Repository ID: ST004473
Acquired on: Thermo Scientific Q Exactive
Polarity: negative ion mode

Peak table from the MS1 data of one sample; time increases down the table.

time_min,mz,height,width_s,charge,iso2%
13.56,201.026,4.5e5,64,1,14
13.56,252.491,4.0e5,16,-,-
13.56,132.982,3.2e5,40,-,-
13.56,362.051,2.6e5,8,-,-
13.56,131.046,2.4e5,20,-,-
13.56,587.979,2.2e5,10,-,-
13.59,259.023,8.9e5,14,1,-
13.59,265.043,8.3e5,10,-,-
13.59,527.971,3.0e5,10,-,-
13.59,262.033,2.5e5,10,-,-
13.59,293.486,2.4e5,10,2,-
13.62,111.009,1.0e6,12,-,-
13.62,482.962,6.6e5,15,-,-
13.62,765.042,4.9e5,8,-,-
13.62,96.932,4.4e5,5,-,-
13.62,402.995,3.3e5,28,-,-
13.62,767.038,2.9e5,8,-,-
13.62,223.798,2.4e5,32,-,-
13.62,221.801,2.1e5,27,-,-
13.62,184.002,2.0e5,15,-,-
13.65,214.833,1.4e6,48,1,38
13.65,212.835,1.2e6,60,-,-
13.65,239.017,1.1e6,44,1,11
13.65,254.959,6.3e5,19,-,-
13.65,709.122,3.1e5,12,1,-
13.65,178.884,3.1e5,38,-,-
13.65,184.986,3.0e5,17,-,-
13.65,370.979,2.5e5,8,-,-
13.65,578.977,2.5e5,8,-,-
13.65,78.936,2.2e5,7,-,-
13.68,603.966,1.0e6,12,1,-
13.68,197.895,6.8e5,38,1,-
13.68,202.012,4.0e5,12,-,-
13.68,194.901,3.5e5,36,-,-
13.68,123.946,2.5e5,13,-,-
13.68,442.017,2.3e5,23,-,-
13.68,701.943,2.1e5,10,-,-
13.68,296.983,2.0e5,28,-,-
13.68,312.464,1.9e5,7,-,-
13.70,96.933,1.5e6,10,-,-
